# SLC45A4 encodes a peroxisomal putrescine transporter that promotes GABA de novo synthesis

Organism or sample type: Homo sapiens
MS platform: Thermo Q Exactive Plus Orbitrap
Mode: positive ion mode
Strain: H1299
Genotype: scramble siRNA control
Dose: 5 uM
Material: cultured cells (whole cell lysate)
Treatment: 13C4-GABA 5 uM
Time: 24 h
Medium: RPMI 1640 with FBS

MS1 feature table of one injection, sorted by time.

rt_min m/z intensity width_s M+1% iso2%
15.68 218.033 1.2e5 29 - -
15.68 184.045 9.5e4 21 - -
15.68 175.001 3.2e4 26 - -
15.68 247.003 1.1e5 128 - -
15.69 198.989 1.2e5 130 - -
15.70 225.072 5.8e4 23 - -
15.71 129.139 2.2e5 24 8 -
15.71 203.223 1.2e5 20 12 -
15.71 112.112 8.8e4 33 - -
15.71 147.162 5.4e4 23 - -
15.71 73.077 3.2e4 112 - -
15.72 85.042 3.3e4 8 - -
15.74 260.044 5.9e4 17 - -
15.74 322.909 4.8e4 45 - -
15.74 259.951 4.4e4 14 - -
15.74 281.933 3.3e4 62 - -
15.75 202.056 3.4e4 22 - -
15.76 85.042 3.4e4 5 - -
15.76 90.092 1.2e5 613 - -
15.76 142.134 3.2e4 20 - -
15.78 139.050 9.3e4 150 - -
15.80 234.170 7.4e4 60 - -
15.81 252.144 5.7e4 154 - -
15.81 133.097 4.7e4 136 - -
15.82 478.323 5.6e4 14 - -
15.82 193.129 1.2e5 10 - -
15.82 206.138 8.2e4 165 - -
15.83 184.073 1.5e5 10 - -
15.83 166.107 4.2e4 170 - -
15.84 175.119 1.5e5 109 - -
15.84 239.665 7.1e4 20 - -
15.85 235.117 3.3e4 141 - -
15.86 266.123 3.3e4 135 - -
15.87 246.933 8.6e4 281 - -
15.89 156.077 1.4e5 52 - -
15.90 134.081 9.3e4 157 - -
15.90 240.924 7.6e4 39 - -
15.90 327.141 3.2e4 39 - -
15.90 146.081 6.2e4 173 - -
15.91 382.866 4.2e4 27 - -
15.92 262.906 2.6e5 47 - -
15.92 85.042 4.5e4 8 - -
15.96 306.870 4.3e4 50 - -
16.01 117.087 3.2e4 171 - -
16.07 714.558 5.8e4 8 - -
16.08 714.641 7.2e4 8 - -
16.09 714.724 7.0e4 6 - -
16.09 779.517 3.7e4 9 - -
16.09 779.608 4.5e4 5 - -
16.09 85.042 4.4e4 12 - -
16.09 779.426 4.3e4 6 - -
16.10 714.892 5.5e4 6 - -
16.10 149.128 3.4e4 59 - -
16.11 300.891 7.3e4 45 - -
16.11 714.474 4.6e4 5 177 -
16.15 714.975 4.1e4 10 - -
16.17 242.907 9.5e4 136 - -
16.17 220.925 1.9e5 108 - -
16.17 85.042 4.2e4 4 - -
16.17 248.912 3.2e4 152 - -
16.25 85.042 4.3e4 2 - -
16.26 96.045 5.4e4 732 - -
16.29 350.217 5.6e4 118 - -
16.30 85.042 3.9e4 4 - -
16.31 280.175 5.0e4 142 - -
16.33 422.289 4.0e4 192 - -
16.35 85.042 3.9e4 2 - -
16.39 85.042 4.1e4 7 - -
16.45 272.200 8.3e4 213 - -
16.45 204.922 4.6e4 286 - -
16.50 135.080 4.7e4 189 - -
16.50 155.106 3.3e4 168 - -
16.52 85.042 4.7e4 3 - -
16.55 185.117 3.3e4 155 - -
16.57 85.042 4.2e4 2 - -
16.61 150.112 7.5e4 689 - -
16.61 85.042 3.8e4 3 - -
16.71 85.042 4.6e4 8 - -
16.71 128.071 3.8e4 167 - -
16.81 85.042 3.9e4 8 - -
16.92 85.042 4.2e4 5 - -
17.00 85.042 3.5e4 3 - -
17.04 85.042 4.0e4 4 - -
17.10 343.144 5.1e4 23 - -
17.14 353.229 3.6e4 121 - -
17.14 85.042 3.8e4 4 - -
17.16 322.909 3.4e4 117 - -
17.21 85.042 4.2e4 7 - -
17.23 152.128 7.2e4 152 - -
17.27 85.042 4.1e4 3 - -
17.28 286.216 1.9e5 338 - -
17.28 305.159 3.5e4 148 - -
17.29 205.068 5.1e4 123 - -
17.33 124.097 3.4e4 134 - -
17.35 85.042 4.2e4 4 - -
17.40 85.042 3.8e4 3 - -
17.40 189.073 9.0e4 134 - -
17.42 198.149 3.4e4 336 - -
17.46 228.159 4.1e4 210 - -
17.46 85.042 4.1e4 5 - -
17.48 330.263 6.4e4 146 - -
17.50 85.042 4.3e4 7 - -
17.58 144.063 4.1e4 115 - -
17.60 173.128 3.3e4 202 - -
17.62 164.920 1.8e5 193 - -
17.64 225.109 3.5e4 131 - -
17.66 257.099 4.5e4 157 - -
17.66 368.945 3.5e4 81 - -
17.68 246.923 7.2e4 115 - -
17.68 85.042 3.6e4 3 - -
17.70 85.042 3.9e4 2 - -
17.71 167.106 4.9e4 207 - -
17.71 204.913 3.6e4 79 - -
17.74 268.915 7.5e4 156 - -
17.74 85.042 3.7e4 2 - -
17.75 301.140 3.9e4 146 - -
17.77 85.042 3.8e4 4 - -
17.82 107.071 4.0e4 181 - -
17.82 186.995 2.9e5 205 - -
17.82 287.220 6.5e4 153 - -
17.83 331.002 5.0e4 132 - -
17.83 304.284 3.8e4 59 - -
17.84 247.226 1.0e5 149 - -
17.84 270.894 3.2e4 72 - -
17.85 210.956 1.3e5 96 - -
17.85 413.265 4.8e4 23 - -
17.85 374.062 3.5e4 63 - -
17.86 264.253 1.3e5 142 - -
17.86 310.912 3.3e4 151 - -
17.86 436.341 1.2e5 86 32 -
17.86 464.373 3.9e4 16 - -
17.87 372.065 4.4e4 55 - -
17.88 324.216 1.0e5 161 - -
17.88 226.904 9.7e4 169 - -
17.90 327.007 1.4e5 144 - -
17.90 396.394 5.1e4 15 - -
17.90 266.897 3.4e4 59 - -
17.91 338.341 2.3e5 14 25 -
17.91 211.096 1.0e5 147 - -
17.92 304.248 1.2e5 153 - -
17.94 230.247 2.2e5 25 - -
17.94 256.154 8.8e4 152 - -
17.94 447.346 3.9e4 12 - -
17.94 292.959 5.0e4 63 - -
17.96 226.987 1.8e5 76 - -
17.96 172.133 4.7e4 307 - -
17.96 284.185 2.2e5 145 - -
17.96 186.149 3.3e4 236 - -
17.97 231.251 3.4e4 28 - -
17.98 285.188 3.7e4 85 - -
17.99 182.117 8.7e4 273 - -
18.01 117.091 8.4e4 352 - -
18.01 365.135 3.5e4 40 - -
18.02 237.196 6.2e4 38 - -
18.06 140.107 3.3e4 753 - -
18.07 122.096 7.0e4 35 - -
18.07 294.938 4.6e4 71 - -
18.09 326.377 4.1e4 17 - -
18.11 332.951 3.9e4 57 - -
18.13 250.949 2.4e5 78 - -
18.13 156.138 1.2e5 269 - -
18.14 684.201 4.7e4 16 67 -
18.14 332.330 4.6e4 15 - -
18.14 162.091 4.6e4 54 - -
18.15 154.122 3.6e4 266 - -
18.17 304.299 6.3e4 15 - -
18.17 181.133 4.4e4 241 - -
18.19 759.221 4.5e4 18 72 -
18.20 358.918 3.6e4 84 - -
18.21 244.263 5.2e4 21 - -
18.21 284.331 3.5e4 18 - -
18.21 380.900 7.2e4 79 - -
18.24 758.220 5.8e4 18 - -
18.27 698.253 3.6e4 18 - -
18.32 312.362 5.1e4 23 - -
18.33 318.900 1.4e5 94 - -
18.33 316.920 1.0e5 78 - -
18.33 214.253 4.0e4 16 - -
18.33 832.238 3.2e4 17 80 -
18.34 266.923 3.2e4 71 - -
18.36 202.180 1.4e5 154 - -
18.37 296.918 1.4e5 201 - -
18.37 526.882 3.6e4 75 - -
18.37 402.882 4.8e4 71 - -
18.40 116.126 4.5e4 46 - -
18.41 340.881 6.6e4 191 - -
18.43 274.910 1.7e5 205 - -
18.48 112.095 5.0e4 41 - -
18.50 75.100 4.5e4 110 - -
18.55 290.884 3.2e4 195 - -
18.56 157.133 9.4e4 47 - -
18.56 156.149 4.6e4 47 - -
18.57 292.876 3.8e4 207 - -
18.61 113.107 2.8e5 61 7 -
18.62 139.123 1.4e5 49 - -
18.63 407.283 2.1e5 81 - -
18.67 432.387 3.7e4 66 - -
18.73 408.285 3.5e4 63 - -
18.74 388.211 2.1e5 104 - -
18.74 322.185 2.0e5 103 - -
18.75 431.383 1.3e5 83 - -
18.78 146.980 9.7e4 230 - -
18.78 292.284 5.2e4 166 - -
18.78 262.165 4.3e4 152 - -
18.79 416.373 8.1e4 103 - -
18.79 158.190 5.7e4 41 - -
18.79 389.214 5.3e4 103 - -
18.85 238.201 2.0e5 121 - -
18.86 149.013 5.4e4 69 - -
18.87 329.243 3.5e4 77 - -
18.88 273.253 3.6e4 96 - -
18.90 144.982 2.0e5 278 - -
18.90 336.310 5.7e4 142 - -
18.90 296.242 5.6e4 146 - -
18.90 193.002 4.8e4 177 - -
18.99 230.916 5.1e4 151 - -
18.99 339.344 3.6e4 136 - -
18.99 214.983 3.5e4 124 - -
19.03 229.198 3.2e4 161 - -
19.05 208.934 5.3e4 123 - -
19.08 323.189 3.6e4 106 - -
19.10 244.190 9.9e4 218 - -
19.14 138.091 3.8e4 254 - -
19.29 196.154 1.6e5 138 - -
19.30 182.190 3.6e4 45 - -
19.34 358.200 3.4e4 163 - -
19.39 322.258 3.2e4 211 - -
19.41 131.162 6.9e4 49 - -
19.41 266.174 3.3e4 203 - -
19.44 144.174 1.0e5 90 - -
19.47 162.907 1.9e5 129 - -
19.52 324.201 3.2e4 194 - -
19.64 184.889 1.5e5 137 - -
19.64 110.060 3.8e4 174 - -
19.71 224.881 8.3e4 122 - -
19.71 124.076 6.2e4 191 - -
19.72 149.117 3.2e4 207 - -
19.75 288.289 1.4e5 228 22 -
19.83 240.180 1.4e5 195 - -
19.84 218.154 3.2e4 197 - -
20.00 290.853 4.7e4 113 - -
20.10 247.884 8.8e4 116 - -
20.15 269.866 5.4e4 119 - -
20.24 203.933 3.4e4 113 - -
20.36 116.107 1.5e5 209 - -
20.55 205.918 3.2e4 176 - -
20.69 116.143 4.3e4 41 - -
20.93 133.076 7.0e4 38 - -
20.93 338.901 3.5e4 128 - -
20.94 181.033 9.7e4 63 - -
21.01 101.116 4.2e4 53 - -
21.07 89.116 4.2e4 42 - -
21.45 128.143 6.0e4 22 - -
21.54 73.077 9.1e4 28 - -
21.70 75.100 4.6e4 26 - -
21.76 141.102 3.2e4 55 - -
